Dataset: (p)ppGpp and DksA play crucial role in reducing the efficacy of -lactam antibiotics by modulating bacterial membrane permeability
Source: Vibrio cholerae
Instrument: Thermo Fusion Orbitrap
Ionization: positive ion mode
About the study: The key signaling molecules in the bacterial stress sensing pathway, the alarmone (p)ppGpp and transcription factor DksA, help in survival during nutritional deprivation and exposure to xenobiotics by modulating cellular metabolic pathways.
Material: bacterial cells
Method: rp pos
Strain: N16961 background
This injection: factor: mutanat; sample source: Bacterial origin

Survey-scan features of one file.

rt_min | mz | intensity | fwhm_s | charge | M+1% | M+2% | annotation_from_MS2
4.97 | 671.8519 | 5.0e4 | 5 | - | - | - |
5.00 | 233.1496 | 2.2e5 | 7 | - | - | - |
5.00 | 243.1829 | 2.0e5 | 5 | 2 | 28 | - |
5.03 | 261.1445 | 8.6e4 | 7 | - | - | - |
5.06 | 376.6824 | 1.0e5 | 7 | - | - | - |
5.09 | 360.2130 | 6.8e4 | 5 | - | - | - | C16H30N3O6+
5.12 | 326.1097 | 3.1e6 | 7 | 1 | 13 | - |
5.12 | 348.0915 | 4.2e5 | 7 | - | - | - |
5.12 | 152.0567 | 1.4e5 | 7 | - | - | - |
5.12 | 346.2225 | 5.5e4 | 5 | - | - | - |
5.12 | 327.1068 | 5.4e4 | 7 | - | - | - |
5.15 | 401.7373 | 7.9e4 | 5 | - | - | - |
5.18 | 311.0988 | 7.0e5 | 5 | 1 | 13 | - | C12H15N4O6+
5.18 | 333.0806 | 2.4e5 | 5 | - | - | - | C12H14N4NaO6+
5.18 | 231.1704 | 2.0e5 | 7 | - | - | - |
5.18 | 719.3094 | 1.8e5 | 5 | 1 | 34 | - |
5.18 | 137.0459 | 6.2e4 | 5 | - | - | - |
5.24 | 229.1547 | 2.2e5 | 9 | 1 | 11 | - |
5.24 | 258.1700 | 5.0e4 | 5 | - | - | - | C13H24NO4+
5.27 | 487.2876 | 1.5e5 | 5 | - | - | - | C21H39N6O7+
5.27 | 730.2428 | 1.0e5 | 7 | 1 | 37 | - |
5.27 | 365.6251 | 7.7e4 | 5 | 2 | 28 | - |
5.30 | 302.2075 | 7.9e4 | 7 | 1 | 15 | - |
5.48 | 293.1910 | 6.7e4 | 5 | - | - | - |
5.51 | 298.0970 | 1.4e6 | 5 | 1 | 12 | 4 | 5'-methylthioadenosine, C11H15N5O3S [M+H]+
5.51 | 205.0973 | 7.5e5 | 7 | 1 | 13 | - | Tryptophan, C11H12N2O2 [M+H]+
5.51 | 188.0706 | 2.5e5 | 5 | - | - | - |
5.51 | 231.1703 | 2.0e5 | 7 | 1 | 11 | - | ValylIsoleucine, C11H22N2O3 [M+H]+
5.51 | 549.0781 | 1.3e5 | 7 | 2 | 38 | - |
5.54 | 473.2538 | 2.9e5 | 5 | 2 | 42 | - |
5.54 | 728.2272 | 6.7e4 | 7 | 1 | 36 | - |
5.54 | 227.1754 | 6.3e4 | 5 | - | - | - | C12H23N2O2+
5.57 | 525.9425 | 4.6e4 | 7 | 3 | 72 | - |
5.63 | 820.8492 | 7.4e4 | 11 | 2 | 78 | - |
5.66 | 296.1356 | 1.3e6 | 7 | 1 | 14 | - |
5.69 | 174.0220 | 5.5e4 | 14 | - | - | - |
5.71 | 396.5441 | 8.0e4 | 9 | 2 | 24 | - |
5.71 | 383.1943 | 5.1e4 | 7 | - | - | - |
5.80 | 149.0026 | 1.2e5 | 275 | - | - | - |
5.80 | 316.2119 | 1.1e5 | 7 | - | - | - | C16H30NO5+
5.83 | 371.2168 | 2.0e5 | 9 | 3 | 48 | - |
5.83 | 556.3216 | 5.2e4 | 7 | 2 | 59 | - |
5.86 | 231.1704 | 5.4e5 | 7 | 1 | 13 | - | C11H23N2O3+
6.01 | 591.2986 | 5.6e4 | 7 | - | - | - |
6.07 | 316.2231 | 1.4e5 | 5 | 1 | 16 | - | C15H30N3O4+
6.07 | 185.0808 | 5.7e4 | 14 | 1 | 13 | - | C9H13O4+
6.10 | 346.1973 | 3.7e5 | 7 | 1 | 15 | - |
6.37 | 125.0390 | 5.7e4 | 229 | - | - | - |
6.45 | 450.2167 | 2.2e5 | 7 | 2 | 39 | - |
6.57 | 349.1833 | 4.7e4 | 7 | - | - | - |
6.60 | 457.1119 | 2.7e5 | 7 | - | - | - | flavin mononucleotide, C17H21N4O9P [M+H]+
6.63 | 452.2299 | 9.8e4 | 7 | 3 | 74 | - |
6.72 | 414.8971 | 5.1e4 | 9 | 3 | 81 | - |
6.75 | 245.1861 | 5.9e5 | 7 | 1 | 13 | - |
6.78 | 541.2800 | 1.6e5 | 7 | 2 | 53 | - |
6.78 | 450.5556 | 7.2e4 | 9 | 3 | 60 | - |
6.78 | 615.3099 | 6.2e4 | 5 | 3 | 83 | - |
6.81 | 745.3860 | 7.3e4 | 5 | 2 | 73 | - |
6.81 | 403.2552 | 6.8e4 | 5 | - | - | - |
6.99 | 518.2822 | 5.3e4 | 9 | 1 | 29 | - |
7.02 | 474.5845 | 1.3e5 | 7 | 3 | 73 | - |
7.02 | 445.5738 | 5.2e4 | 9 | 3 | 83 | - |
7.02 | 238.0993 | 4.9e4 | 7 | - | - | - | C13H16ClNO [M+H]+
7.04 | 245.1860 | 5.0e4 | 7 | - | - | - | C12H25N2O3+
7.07 | 809.9073 | 8.5e4 | 5 | 2 | 70 | - |
7.07 | 563.2729 | 7.8e4 | 7 | 3 | 90 | - |
7.13 | 377.1456 | 1.6e5 | 5 | - | - | - | Riboflavin, C17H20N4O6 [M+H]+
7.13 | 340.2596 | 1.5e5 | 7 | 1 | 19 | - |
7.13 | 501.2527 | 9.1e4 | 7 | 3 | 77 | - |
7.13 | 332.2181 | 7.9e4 | 9 | - | - | - |
7.13 | 399.1276 | 5.7e4 | 5 | - | - | - |
7.16 | 362.2415 | 1.3e5 | 7 | 1 | 15 | - |
7.19 | 507.6073 | 1.0e5 | 9 | 3 | 68 | - |
7.19 | 573.7932 | 6.2e4 | 7 | 2 | 63 | - |
7.19 | 609.3120 | 5.9e4 | 5 | 2 | 62 | - |
7.22 | 360.2130 | 2.3e5 | 7 | 1 | 21 | - | C16H30N3O6+
7.28 | 279.1703 | 6.5e4 | 7 | 1 | 16 | - |
7.28 | 415.2540 | 4.7e4 | 11 | - | - | - |
7.31 | 374.2286 | 6.3e4 | 5 | - | - | - |
7.34 | 590.2677 | 2.1e5 | 7 | 2 | 60 | - |
7.34 | 601.2589 | 5.6e4 | 5 | - | - | - |
7.43 | 330.2388 | 6.4e4 | 9 | 1 | 17 | - |
7.46 | 239.0890 | 2.4e5 | 7 | - | - | - |
7.46 | 217.1071 | 1.3e5 | 7 | - | - | - |
7.46 | 631.3298 | 7.4e4 | 5 | - | - | - | C27H47N6O11+
7.58 | 550.3217 | 2.0e5 | 5 | 2 | 57 | - |
7.58 | 241.0683 | 1.4e5 | 7 | - | - | - |
7.58 | 236.1129 | 4.9e4 | 7 | - | - | - |
7.64 | 87.0806 | 1.1e5 | 156 | 1 | 7 | - | C5H11O+
7.67 | 182.1903 | 5.7e4 | 7 | - | - | - |
7.75 | 614.8143 | 1.0e5 | 5 | 2 | 62 | - |
7.75 | 640.4030 | 6.0e4 | 5 | - | - | - |
7.78 | 564.3591 | 4.5e4 | 5 | - | - | - |
7.81 | 475.3256 | 1.8e5 | 5 | 1 | 27 | - |
7.84 | 111.0806 | 1.2e5 | 16 | 1 | 6 | - | C7H11O+
7.84 | 663.8019 | 6.6e4 | 5 | - | - | - |
7.87 | 199.0941 | 1.2e5 | 11 | 1 | 10 | - |
7.87 | 344.2545 | 8.0e4 | 9 | - | - | - |
7.87 | 674.8593 | 5.8e4 | 5 | - | - | - |
7.90 | 630.3822 | 7.0e4 | 5 | - | - | - |
7.90 | 175.0358 | 5.0e4 | 16 | - | - | - | C6H11N2S2+
7.93 | 630.9831 | 1.2e5 | 5 | 3 | 115 | - |
7.96 | 655.6727 | 7.4e4 | 7 | 3 | 110 | - |
7.96 | 558.8023 | 5.5e4 | 5 | 2 | 60 | - |
7.99 | 694.3754 | 8.6e4 | 7 | 2 | 63 | - |
8.05 | 592.3015 | 7.5e4 | 5 | - | - | - |
8.11 | 487.2191 | 1.3e6 | 7 | 1 | 25 | - | C24H31N4O7+
8.14 | 218.2116 | 1.3e6 | 7 | 1 | 13 | - |
8.14 | 321.1310 | 3.8e5 | 7 | 1 | 16 | - |
8.14 | 299.1490 | 7.3e4 | 7 | - | - | - | C15H23O6+
8.14 | 693.3674 | 5.0e4 | 5 | 3 | 107 | - |
8.14 | 167.1043 | 4.9e4 | 9 | - | - | - |
8.20 | 142.1227 | 7.3e4 | 20 | 1 | 9 | - |
8.23 | 116.9860 | 2.9e5 | 234 | - | - | - |
8.23 | 262.2377 | 2.3e5 | 7 | - | - | - | C14H32NO3+
8.26 | 185.1149 | 1.0e6 | 9 | 1 | 8 | - |
8.26 | 163.1330 | 4.2e5 | 9 | 1 | 9 | - |
8.26 | 107.0704 | 7.5e4 | 9 | - | - | - |
8.26 | 304.2483 | 6.4e4 | 20 | 1 | 19 | - | C16H34NO4+
8.29 | 223.1304 | 1.1e5 | 11 | 1 | 11 | - |
8.29 | 103.0755 | 8.3e4 | 151 | 1 | 8 | - |
8.32 | 223.0940 | 5.8e4 | 9 | - | - | - |
8.35 | 211.0941 | 1.2e5 | 9 | - | - | - |
8.38 | 171.1492 | 4.7e4 | 16 | - | - | - |
8.44 | 729.3960 | 1.5e5 | 5 | 2 | 71 | - |
8.44 | 217.0472 | 1.0e5 | 7 | - | - | - |
8.44 | 163.0390 | 5.4e4 | 7 | - | - | - |
8.46 | 80.0496 | 9.0e4 | 411 | - | - | - |
8.46 | 197.0785 | 7.7e4 | 9 | - | - | - |
8.49 | 83.0857 | 5.6e4 | 50 | - | - | - |
8.49 | 163.0754 | 5.5e4 | 7 | - | - | - |
8.67 | 116.9861 | 3.1e5 | 53 | - | - | - |
8.70 | 213.1098 | 7.1e6 | 7 | 1 | 9 | 1 |
8.70 | 191.1279 | 2.7e6 | 7 | 1 | 10 | 1 | C9H19O4+
8.70 | 73.0286 | 5.6e5 | 7 | 1 | 4 | - |
8.70 | 208.1544 | 4.7e5 | 7 | 1 | 10 | - | C9H22NO4+
8.70 | 423.2354 | 2.1e5 | 5 | - | - | - |
8.70 | 135.0653 | 1.5e5 | 7 | - | - | - |
8.70 | 275.0802 | 1.4e5 | 7 | - | - | - |
8.70 | 229.0837 | 8.8e4 | 7 | - | - | - |
8.70 | 291.0526 | 8.6e4 | 7 | - | - | - |
8.70 | 259.1027 | 4.8e4 | 5 | - | - | - |
8.73 | 211.1330 | 1.5e6 | 7 | 1 | 13 | - | C12H19O3+
8.73 | 233.1150 | 9.9e5 | 7 | 1 | 14 | - | C12H18NaO3+
8.73 | 759.1833 | 1.4e5 | 14 | 1 | 43 | 11 |
8.76 | 271.0941 | 1.6e5 | 7 | 1 | 14 | - |
8.76 | 118.9791 | 7.9e4 | 152 | - | - | - |
8.76 | 249.1123 | 7.6e4 | 11 | - | - | - | C14H17O4+
8.76 | 266.1387 | 5.0e4 | 7 | - | - | - |
8.79 | 257.1359 | 9.5e4 | 9 | - | - | - |
8.82 | 114.0915 | 4.3e5 | 401 | - | - | - | C6H12NO+
8.82 | 132.9583 | 2.5e5 | 159 | - | - | - |
8.82 | 164.9845 | 1.1e5 | 149 | 1 | 5 | - |
8.82 | 150.9689 | 1.0e5 | 149 | - | - | - |
8.82 | 261.1097 | 5.3e4 | 9 | - | - | - |
8.88 | 246.2429 | 2.8e6 | 7 | 1 | 16 | - | C14H32NO2+
8.88 | 117.0911 | 1.3e5 | 28 | - | - | - |
8.88 | 237.1097 | 1.0e5 | 7 | - | - | - |
8.91 | 290.2690 | 4.1e5 | 5 | 1 | 17 | - |
8.91 | 211.1693 | 5.4e4 | 11 | 1 | 15 | - |
8.91 | 301.1687 | 4.7e4 | 298 | - | - | - |
8.94 | 750.1883 | 3.0e5 | 7 | 1 | 44 | - |
8.94 | 772.1706 | 1.1e5 | 7 | - | - | - |
8.94 | 233.1512 | 9.9e4 | 11 | - | - | - |
8.97 | 193.1587 | 1.2e5 | 9 | - | - | - |
8.97 | 227.1254 | 1.1e5 | 7 | - | - | - |
8.97 | 207.0992 | 9.1e4 | 7 | - | - | - | C10H16NaO3+
8.97 | 202.2166 | 7.8e4 | 5 | - | - | - |
8.97 | 431.1889 | 5.2e4 | 7 | - | - | - |
9.03 | 275.0890 | 4.9e4 | 7 | - | - | - |
9.09 | 239.1983 | 7.4e5 | 295 | 1 | 14 | - |
9.09 | 283.2244 | 1.9e5 | 181 | 1 | 17 | - | C15H32NaO3+
9.09 | 221.1536 | 6.3e4 | 39 | - | - | - | C14H21O2+
9.09 | 136.0734 | 6.0e4 | 232 | - | - | - |
9.09 | 229.1199 | 4.6e4 | 7 | - | - | - |
9.11 | 279.1591 | 1.1e5 | 353 | - | - | - |
9.14 | 245.0786 | 8.6e5 | 5 | 1 | 14 | - |
9.14 | 177.0547 | 2.5e5 | 7 | - | - | - |
9.14 | 223.0965 | 2.5e5 | 5 | - | - | - |
9.14 | 193.1587 | 1.7e5 | 7 | 1 | 16 | - |
9.14 | 233.1512 | 1.3e5 | 7 | 1 | 13 | - | C13H22NaO2+
9.14 | 149.0234 | 7.6e4 | 9 | - | - | - |
9.14 | 97.1013 | 5.3e4 | 20 | - | - | - |
9.20 | 268.1544 | 4.2e5 | 5 | 1 | 13 | - |
9.20 | 273.1098 | 3.4e5 | 7 | 1 | 14 | - |
9.20 | 274.2013 | 1.6e5 | 5 | - | - | - | C14H28NO4+
9.20 | 213.1461 | 1.1e5 | 7 | - | - | - |
9.20 | 191.1067 | 6.8e4 | 14 | - | - | - |
9.20 | 283.1542 | 5.8e4 | 7 | - | - | - |
9.23 | 301.1047 | 1.1e5 | 7 | - | - | - |
9.23 | 213.0887 | 4.6e4 | 12 | - | - | - |
9.26 | 228.1960 | 9.2e5 | 7 | 1 | 14 | - | C13H26NO2+
9.26 | 277.1411 | 6.8e5 | 7 | 1 | 15 | - | C14H22NaO4+
9.26 | 255.1594 | 6.7e5 | 5 | 1 | 15 | - | C14H23O4+
9.26 | 282.2041 | 6.5e5 | 7 | 1 | 14 | - |
9.26 | 272.1857 | 2.8e5 | 7 | - | - | - | C14H26NO4+
9.26 | 250.1778 | 2.0e5 | 7 | - | - | - |
9.26 | 219.1355 | 4.9e4 | 11 | - | - | - |
9.29 | 158.1541 | 7.1e5 | 7 | - | - | - | C9H20NO+
9.29 | 180.1359 | 1.8e5 | 7 | - | - | - |
9.29 | 193.1199 | 1.4e5 | 7 | - | - | - | C12H17O2+
9.29 | 247.1304 | 1.4e5 | 9 | 1 | 15 | - |
9.29 | 171.1380 | 9.7e4 | 7 | - | - | - |
9.29 | 241.1410 | 6.9e4 | 7 | - | - | - |
9.32 | 409.1622 | 5.4e5 | 7 | - | - | - |
9.32 | 404.2068 | 4.6e5 | 7 | - | - | - | C22H30NO6+
9.32 | 387.1802 | 2.7e5 | 9 | - | - | - | C22H27O6+
9.32 | 482.3242 | 1.8e5 | 21 | 1 | 23 | - |
9.32 | 195.1380 | 6.7e4 | 9 | - | - | - |
9.32 | 223.1330 | 4.7e4 | 9 | - | - | - |
9.35 | 353.6397 | 3.2e5 | 7 | 2 | 44 | - |
9.35 | 706.2719 | 1.9e5 | 5 | 1 | 36 | - |
9.35 | 321.1309 | 5.2e4 | 7 | - | - | - |
9.38 | 274.2742 | 2.2e7 | 5 | 1 | 17 | - |
9.38 | 318.3005 | 3.0e6 | 5 | 1 | 19 | - |
9.38 | 296.2561 | 2.0e5 | 5 | - | - | - |
9.38 | 235.1693 | 8.4e4 | 9 | 1 | 15 | - | C15H23O2+
9.38 | 179.1067 | 6.4e4 | 7 | - | - | - |
9.38 | 221.1536 | 6.1e4 | 18 | - | - | - |
9.41 | 223.1693 | 5.0e4 | 12 | - | - | - |
9.44 | 376.2597 | 2.6e7 | 7 | 1 | 22 | - | C21H34N3O3+
9.44 | 398.2416 | 1.4e7 | 7 | 1 | 23 | 3 |
9.44 | 393.2863 | 1.1e7 | 7 | 1 | 23 | - |
9.44 | 230.2479 | 1.3e6 | 5 | 1 | 15 | - |
9.44 | 421.3173 | 5.8e5 | 9 | - | - | - |
9.44 | 537.3282 | 4.2e5 | 9 | 1 | 30 | - |
9.44 | 476.1842 | 3.6e5 | 5 | - | - | - |
9.44 | 449.3486 | 3.1e5 | 9 | - | - | - |
9.44 | 460.2119 | 3.0e5 | 5 | - | - | - |
9.44 | 463.3278 | 9.4e4 | 7 | - | - | - |
9.44 | 672.4923 | 8.2e4 | 7 | - | - | - |
9.44 | 509.3334 | 5.1e4 | 7 | - | - | - |
9.44 | 465.3073 | 4.6e4 | 7 | - | - | - |
9.47 | 225.1962 | 5.2e4 | 7 | - | - | - |
9.50 | 437.1935 | 9.7e5 | 7 | - | - | - |
9.50 | 241.1411 | 7.4e5 | 7 | 1 | 11 | - | C11H22NaO4+
9.50 | 415.2115 | 6.3e5 | 7 | 1 | 26 | - |
9.50 | 432.2381 | 4.3e5 | 5 | 1 | 25 | - |
9.50 | 219.1591 | 2.3e5 | 7 | - | - | - | C11H23O4+
9.50 | 576.2803 | 1.1e5 | 5 | - | - | - |
9.53 | 311.1853 | 3.1e5 | 5 | - | - | - |
9.53 | 251.1278 | 2.6e5 | 7 | - | - | - | C14H19O4+
9.53 | 333.1672 | 2.5e5 | 5 | - | - | - |
9.53 | 273.1097 | 2.4e5 | 7 | - | - | - |
9.53 | 277.1799 | 1.7e5 | 5 | 1 | 20 | - | C17H25O3+
9.53 | 415.3168 | 5.4e4 | 7 | - | - | - |
9.56 | 317.1724 | 4.3e5 | 7 | 1 | 18 | - |
9.56 | 583.2551 | 3.2e5 | 7 | 1 | 36 | - |
9.56 | 449.1489 | 2.1e5 | 5 | - | - | - |
9.56 | 371.3157 | 4.9e4 | 76 | - | - | - |
9.56 | 425.1571 | 4.5e4 | 7 | - | - | - |
9.59 | 288.2897 | 2.6e5 | 9 | 1 | 19 | - |
9.59 | 295.1905 | 2.1e5 | 5 | - | - | - | C17H27O4+
9.59 | 298.2433 | 6.1e4 | 74 | - | - | - |
9.59 | 201.1250 | 5.8e4 | 11 | - | - | - |
9.59 | 217.1223 | 5.8e4 | 7 | - | - | - |
9.62 | 304.3000 | 4.5e6 | 7 | 1 | 23 | - | C21H38N [M]+
9.62 | 244.2635 | 5.7e4 | 9 | - | - | - |
9.62 | 170.0965 | 5.5e4 | 7 | - | - | - |
9.62 | 249.1458 | 4.7e4 | 7 | - | - | - |
9.62 | 271.1305 | 4.6e4 | 23 | - | - | - |
9.67 | 437.1937 | 5.0e6 | 7 | 1 | 26 | 4 |
9.67 | 432.2384 | 4.4e6 | 7 | 1 | 26 | 4 |
9.67 | 415.2118 | 3.4e6 | 7 | 1 | 28 | - |
9.67 | 576.2803 | 5.2e5 | 7 | 1 | 34 | - | C30H42NO10+
9.67 | 149.0962 | 4.3e5 | 7 | - | - | - |
9.67 | 460.2694 | 3.3e5 | 7 | 1 | 28 | - | C26H38NO6+
9.67 | 494.2537 | 2.2e5 | 7 | - | - | - | C29H36NO6+
9.67 | 249.1850 | 2.2e5 | 7 | - | - | - | C16H25O2+
9.67 | 453.1674 | 1.8e5 | 7 | - | - | - |
9.67 | 502.2800 | 1.1e5 | 7 | 1 | 24 | - |
9.67 | 548.2854 | 8.3e4 | 7 | - | - | - |
9.67 | 119.0856 | 5.7e4 | 7 | - | - | - |
9.67 | 172.1696 | 4.9e4 | 9 | - | - | - |
9.70 | 195.1016 | 1.4e5 | 9 | - | - | - |
9.70 | 299.1618 | 6.7e4 | 9 | - | - | - |
9.70 | 221.1536 | 4.5e4 | 9 | - | - | - |
9.73 | 239.1617 | 2.5e5 | 11 | 1 | 14 | - |
9.73 | 293.1748 | 1.9e5 | 7 | - | - | - | C17H25O4+
9.73 | 233.1537 | 1.1e5 | 9 | - | - | - |
9.73 | 273.1098 | 6.1e4 | 7 | - | - | - |
9.73 | 244.2271 | 5.6e4 | 12 | - | - | - |
9.76 | 302.3055 | 2.1e7 | 7 | 1 | 19 | 2 |
9.76 | 346.3317 | 1.6e6 | 7 | - | - | - |
9.76 | 369.3112 | 3.8e5 | 7 | - | - | - | C21H41N2O3+
9.76 | 256.2999 | 2.1e5 | 7 | 1 | 20 | - |
9.76 | 315.1566 | 1.5e5 | 7 | - | - | - |
9.76 | 300.2898 | 1.3e5 | 5 | - | - | - |
9.79 | 258.2793 | 3.3e6 | 5 | 1 | 18 | - |
9.79 | 228.1958 | 7.9e4 | 7 | - | - | - |
9.79 | 286.2741 | 5.5e4 | 7 | - | - | - |
9.82 | 179.1430 | 1.9e5 | 11 | 1 | 14 | - | C12H19O+
9.82 | 215.1254 | 6.0e4 | 83 | - | - | - |
9.85 | 343.2957 | 2.2e6 | 7 | 1 | 21 | - | Lauramidopropyl betaine, C19H38N2O3 [M+H]+
9.85 | 851.3975 | 3.1e5 | 7 | 1 | 53 | - |
9.85 | 846.4422 | 2.1e5 | 9 | - | - | - |
9.85 | 341.0607 | 5.4e4 | 7 | - | - | - |
9.88 | 243.1355 | 9.1e4 | 11 | - | - | - |
9.88 | 221.1537 | 5.9e4 | 34 | - | - | - |
9.91 | 199.1693 | 5.8e5 | 7 | 1 | 12 | - | C12H23O2+
9.91 | 316.3211 | 5.7e5 | 7 | 1 | 18 | - | C19H42NO2+
9.91 | 221.1512 | 5.7e5 | 5 | 1 | 14 | - |
9.91 | 181.1587 | 2.0e5 | 7 | - | - | - |
9.91 | 261.1461 | 1.8e5 | 5 | - | - | - | C14H22NaO3+
9.91 | 741.4679 | 6.2e4 | 53 | - | - | - |
9.94 | 332.3313 | 1.1e6 | 7 | 1 | 24 | - | C23H42N+
9.94 | 203.1431 | 3.4e5 | 9 | 1 | 15 | - | C14H19O+
9.94 | 251.1644 | 1.5e5 | 7 | - | - | - | C15H23O3+
9.94 | 225.1250 | 1.4e5 | 9 | - | - | - | C14H18NaO+
9.94 | 568.5664 | 1.1e5 | 41 | 1 | 38 | 8 | C36H74NO3+
9.94 | 372.2745 | 9.1e4 | 7 | - | - | - |
9.94 | 265.1772 | 6.1e4 | 7 | - | - | - |
9.94 | 287.2006 | 5.9e4 | 7 | - | - | - |
9.97 | 301.1774 | 1.7e5 | 11 | - | - | - |
9.97 | 296.2221 | 1.5e5 | 9 | - | - | - |
9.97 | 215.1406 | 1.4e5 | 12 | - | - | - |
9.97 | 765.4653 | 6.4e4 | 41 | 1 | 49 | - |
9.97 | 272.2948 | 5.4e4 | 7 | - | - | - |
10.00 | 277.1799 | 3.7e5 | 9 | 1 | 15 | - | C17H25O3+
10.00 | 299.1619 | 9.6e4 | 5 | - | - | - |
10.03 | 235.1693 | 5.7e5 | 7 | 1 | 15 | - | C15H23O2+
10.03 | 354.3367 | 9.5e4 | 7 | - | - | - |
10.03 | 521.4564 | 5.5e4 | 53 | 1 | 36 | - |
10.06 | 374.3631 | 3.8e6 | 5 | 1 | 22 | - |
10.06 | 352.3186 | 4.7e5 | 7 | - | - | - |
10.06 | 743.4833 | 4.3e5 | 50 | - | - | - | C38H73O10P [M+Na]+
10.06 | 193.1587 | 3.6e5 | 12 | - | - | - | C13H21O+
10.06 | 721.5013 | 3.5e5 | 50 | 1 | 41 | - | C38H73O10P [M+H]+
10.06 | 508.3399 | 5.1e4 | 9 | 1 | 27 | - |
10.06 | 719.4862 | 5.0e4 | 50 | 1 | 52 | - |
10.09 | 330.3368 | 5.3e7 | 7 | 1 | 21 | 2 |
10.09 | 249.1850 | 1.2e5 | 7 | - | - | - |
10.12 | 328.3212 | 1.3e5 | 7 | - | - | - | C20H42NO2+
10.12 | 337.2349 | 1.3e5 | 9 | - | - | - |
10.12 | 284.3312 | 7.8e4 | 7 | - | - | - |
10.12 | 269.2113 | 6.0e4 | 9 | - | - | - |
10.12 | 291.1946 | 5.9e4 | 16 | - | - | - |
10.12 | 163.1117 | 5.2e4 | 14 | - | - | - |
10.12 | 332.2794 | 5.1e4 | 9 | - | - | - |
10.15 | 286.3105 | 3.9e6 | 7 | 1 | 19 | - |
10.15 | 200.2009 | 5.0e5 | 7 | - | - | - |
10.15 | 298.2740 | 4.9e5 | 5 | - | - | - | C18H36NO2+
10.15 | 550.4465 | 2.9e5 | 5 | - | - | - |
10.15 | 270.3155 | 1.0e5 | 7 | - | - | - |
10.15 | 255.1566 | 9.1e4 | 142 | - | - | - |
10.15 | 101.0033 | 8.0e4 | 78 | - | - | - |
10.15 | 340.3575 | 4.7e4 | 18 | 1 | 23 | - |
10.18 | 304.2999 | 4.4e5 | 11 | 1 | 22 | - |
10.18 | 400.3785 | 2.9e5 | 9 | 1 | 27 | - | C24H50NO3+
10.18 | 242.2842 | 1.9e5 | 5 | - | - | - | C16H36N+
10.18 | 744.4869 | 1.7e5 | 51 | - | - | - |
10.18 | 79.0214 | 1.4e5 | 301 | - | - | - |
10.18 | 634.4441 | 1.4e5 | 28 | 1 | 35 | - | PE 28:1, C33H64NO8P [M+H]+
10.18 | 424.2459 | 7.2e4 | 12 | - | - | - |
10.18 | 298.3104 | 6.4e4 | 11 | - | - | - |
10.18 | 468.2721 | 5.6e4 | 7 | - | - | - |
10.18 | 256.2999 | 4.6e4 | 7 | - | - | - |
10.18 | 191.1430 | 4.6e4 | 9 | - | - | - |
10.21 | 356.3524 | 5.3e6 | 7 | 1 | 24 | 3 |
10.21 | 549.4878 | 6.3e5 | 55 | 1 | 38 | 7 | C35H65O4+
10.21 | 162.0761 | 3.4e5 | 131 | - | - | - | C6H12NO4+
10.21 | 267.1719 | 2.1e5 | 7 | - | - | - | C12H27O4P [M+H]+
10.21 | 388.3421 | 1.4e5 | 7 | 1 | 24 | - |
10.21 | 74.0966 | 1.2e5 | 180 | - | - | - |
10.21 | 547.4722 | 1.0e5 | 58 | 1 | 43 | - |
10.21 | 324.2170 | 8.2e4 | 7 | - | - | - |
10.21 | 575.5035 | 7.1e4 | 57 | - | - | - |
10.23 | 344.3161 | 2.9e6 | 5 | 1 | 22 | - |
10.23 | 301.1411 | 2.0e6 | 7 | 1 | 17 | - |
10.23 | 279.1592 | 1.7e6 | 7 | 1 | 17 | - |
10.23 | 149.0234 | 2.4e5 | 7 | - | - | - |
10.23 | 311.1263 | 2.1e5 | 7 | - | - | - |
10.23 | 205.0859 | 1.5e5 | 7 | - | - | - | C12H13O3+
10.23 | 372.2745 | 4.9e4 | 7 | - | - | - |
10.23 | 337.1357 | 4.8e4 | 7 | - | - | - |
10.23 | 163.0390 | 4.6e4 | 7 | - | - | - |
10.26 | 312.3261 | 3.0e5 | 9 | 1 | 20 | - | C20H42NO+
10.26 | 706.5017 | 2.6e5 | 27 | 1 | 42 | 10 | C37H73NO9P+
10.29 | 371.3269 | 7.4e5 | 5 | 1 | 22 | - | C21H43N2O3+
10.29 | 738.5279 | 2.2e5 | 44 | 1 | 44 | - | PG 32:1, C38H73O10P [M+NH4]+
10.29 | 272.2220 | 2.1e5 | 7 | - | - | - |
10.29 | 534.4518 | 1.7e5 | 5 | - | - | - | C33H60NO4+
10.29 | 577.5194 | 8.6e4 | 58 | 1 | 38 | - |
10.29 | 293.2085 | 8.3e4 | 9 | - | - | - |
10.29 | 271.2268 | 8.2e4 | 9 | - | - | - |
10.32 | 321.1496 | 1.9e5 | 11 | 1 | 19 | - |
10.32 | 270.2792 | 1.7e5 | 9 | - | - | - |
10.32 | 343.1314 | 1.4e5 | 11 | 1 | 20 | - |
10.32 | 771.5151 | 5.9e4 | 55 | 1 | 47 | - |
10.32 | 228.1958 | 5.3e4 | 9 | - | - | - |
10.35 | 271.1693 | 1.6e5 | 5 | - | - | - | C18H23O2+
10.38 | 426.2616 | 1.1e6 | 7 | 1 | 20 | - |
10.38 | 448.2435 | 9.0e4 | 5 | - | - | - |
10.38 | 285.2425 | 6.3e4 | 16 | - | - | - |
10.38 | 612.5926 | 5.7e4 | 30 | 1 | 35 | - |
10.41 | 358.3681 | 2.6e7 | 7 | 1 | 23 | 3 | C22H48NO2+
10.41 | 718.5383 | 2.9e6 | 48 | 1 | 42 | 10 | PE 34:1, C39H76NO8P [M+H]+
10.41 | 402.3944 | 2.5e6 | 7 | 1 | 24 | - |
10.41 | 740.5196 | 2.4e5 | 53 | 1 | 43 | 11 |
10.41 | 680.4862 | 1.5e5 | 16 | 1 | 40 | 11 |
